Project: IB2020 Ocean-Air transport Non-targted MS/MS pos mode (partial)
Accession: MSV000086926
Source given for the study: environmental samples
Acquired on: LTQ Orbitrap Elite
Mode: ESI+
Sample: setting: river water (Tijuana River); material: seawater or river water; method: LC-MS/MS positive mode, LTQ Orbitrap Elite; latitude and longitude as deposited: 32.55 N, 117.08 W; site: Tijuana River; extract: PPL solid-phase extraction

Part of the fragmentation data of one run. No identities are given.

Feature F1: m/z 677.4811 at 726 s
strong (>30%): 677.4781
weak (<5%): 677.6218 677.5764

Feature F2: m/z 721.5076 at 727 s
strong (>30%): 721.5042

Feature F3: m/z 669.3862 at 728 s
strong (>30%): 283.2622 311.2934 312.2968 284.2656

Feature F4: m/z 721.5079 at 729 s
strong (>30%): 721.5046
weak (<5%): 721.6635

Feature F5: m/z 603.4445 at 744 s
strong (>30%): 603.4424
weak (<5%): 483.3633

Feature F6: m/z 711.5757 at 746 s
strong (>30%): 711.5722
weak (<5%): 711.6791 711.7261

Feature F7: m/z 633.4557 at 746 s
strong (>30%): 633.4520

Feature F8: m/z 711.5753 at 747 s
strong (>30%): 711.5717
weak (<5%): 164.0070 311.2944 283.2621

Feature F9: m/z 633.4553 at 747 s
strong (>30%): 633.4520

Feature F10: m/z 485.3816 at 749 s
strong (>30%): 485.3796

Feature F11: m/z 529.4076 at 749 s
strong (>30%): 529.4055
weak (<5%): 528.3917

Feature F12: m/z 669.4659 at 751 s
strong (>30%): 669.4626
medium (5-30%): 283.2622 311.2935 312.2968 284.2656
weak (<5%): 313.3000 285.2690

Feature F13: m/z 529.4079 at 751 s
strong (>30%): 529.4053
weak (<5%): 528.3928

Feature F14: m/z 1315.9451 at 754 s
strong (>30%): 1315.9351
weak (<5%): 951.2902 358.0966 269.8792 815.4660 898.6828 306.7908 1052.4480 99.0358 94.0841 57.8993 386.7102 75.0077 68.0759 350.2650 74.0187

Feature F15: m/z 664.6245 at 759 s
strong (>30%): 311.2933 309.2777
weak (<5%): 664.6157 310.2822 312.2968

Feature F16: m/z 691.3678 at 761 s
strong (>30%): 691.3577
medium (5-30%): 309.2776
weak (<5%): 311.2924 571.4138 307.2622 572.4183 450.3003 339.3244 449.2970 129.9941

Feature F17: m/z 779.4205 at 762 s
strong (>30%): 779.4176
weak (<5%): 659.4685 660.4593 283.2591 652.0199

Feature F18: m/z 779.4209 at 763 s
strong (>30%): 779.4172
weak (<5%): 659.4694 311.2913 660.4612 183.9237

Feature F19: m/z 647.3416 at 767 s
strong (>30%): 647.3347
weak (<5%): 527.3898 84.0804 309.2772 528.3915 383.3278 366.3366 567.3777

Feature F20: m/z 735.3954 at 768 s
strong (>30%): 735.3928
weak (<5%): 474.3760 615.4401 616.4454 236.1482 500.3895 472.3552 498.3732 441.3123 164.0071 259.7212 454.3491 425.5179 475.3781 386.7174 408.9854 195.9093 521.4288

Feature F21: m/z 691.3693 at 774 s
strong (>30%): 571.4158 572.4119 514.7914
medium (5-30%): 515.9318 193.7758 173.9194 122.8415 426.3254 383.4210 60.0327

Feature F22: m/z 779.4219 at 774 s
strong (>30%): 779.4172
weak (<5%): 659.4699 660.4601 693.4909

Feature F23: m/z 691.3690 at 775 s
strong (>30%): 691.3601
weak (<5%): 571.4136 572.4163 404.8531 195.0847 272.7472 373.0501 88.0219 512.2174 349.3490 62.0211 624.4674 503.9160 297.0828 130.8999 384.2295 74.9415 190.2305

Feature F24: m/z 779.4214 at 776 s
strong (>30%): 779.4165
weak (<5%): 659.4656 693.4891 660.4586 236.2367

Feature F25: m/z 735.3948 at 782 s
strong (>30%): 735.3918
weak (<5%): 449.2987 474.3763 450.3054 615.4399 236.1483 616.4420 441.3155 498.3724 164.0079 500.3896 120.9655 456.3637 304.2752 252.8454 475.3861 251.1304 155.0204

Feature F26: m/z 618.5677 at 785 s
strong (>30%): 283.2611 334.2445 333.2399 309.3242
medium (5-30%): 392.3988 347.6688 85.0796 324.1987 322.7790 129.0618 296.1767 117.9802 309.6994 384.0489 79.8684 311.2951 252.8141 69.0535

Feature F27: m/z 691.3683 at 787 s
strong (>30%): 691.3652
medium (5-30%): 309.2778
weak (<5%): 571.4161 311.2947 572.4188 339.3238 449.2970

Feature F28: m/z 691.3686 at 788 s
strong (>30%): 691.3652
medium (5-30%): 309.2779
weak (<5%): 311.2925 571.4167 572.4190 339.3235 307.2616

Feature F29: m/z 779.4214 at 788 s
strong (>30%): 779.4163
weak (<5%): 497.2975 496.2960 523.2772 495.2886 511.2861 659.4657 693.4943 660.4598 525.3211 312.2944 311.2917 498.2940 603.4875

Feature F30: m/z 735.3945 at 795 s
strong (>30%): 735.3910
weak (<5%): 615.4393 616.4390 625.6586 639.7037 268.1860 235.8490 485.0081 86.8816 169.1855 679.2125

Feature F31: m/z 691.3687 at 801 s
strong (>30%): 691.3654
medium (5-30%): 309.2784
weak (<5%): 571.4146 572.4210 449.2987 339.3258 311.2922 337.3092 450.2964

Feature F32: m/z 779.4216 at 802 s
strong (>30%): 779.4163
weak (<5%): 523.2845 659.4698 525.2971 524.2838 660.4626

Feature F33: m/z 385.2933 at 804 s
strong (>30%): 385.2914
medium (5-30%): 385.1408
weak (<5%): 385.1786 384.1363

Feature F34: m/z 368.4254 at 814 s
strong (>30%): 368.4238
weak (<5%): 324.3252

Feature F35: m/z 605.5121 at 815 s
strong (>30%): 605.5091
weak (<5%): 604.3165

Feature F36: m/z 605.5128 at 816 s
strong (>30%): 605.5092
weak (<5%): 605.4318 604.3179

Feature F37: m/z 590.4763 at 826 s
strong (>30%): 590.4766
medium (5-30%): 348.2503 349.2538 362.2659
weak (<5%): 363.2703 310.3077 281.2933 311.2553 309.3262 333.2387 469.3465 282.2780 295.2222

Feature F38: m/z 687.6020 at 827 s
strong (>30%): 687.5998
medium (5-30%): 382.3300
weak (<5%): 404.3121 360.2851 350.3042

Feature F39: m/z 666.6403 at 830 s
strong (>30%): 311.2932
weak (<5%): 58.9846 358.7056 500.3475 190.1633 342.6741 529.7334 106.0749 276.1689 281.7171 116.9026 141.8465 648.5956 124.9019 125.1298 61.9130 138.8200 53.9323

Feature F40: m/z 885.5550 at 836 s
strong (>30%): 885.5489
medium (5-30%): 825.5225 575.2616 515.2350
weak (<5%): 826.5104 815.7432 335.2211 195.7975 473.2292 547.2694 842.5944 664.7672 412.8612 83.9396 172.1535 84.8687
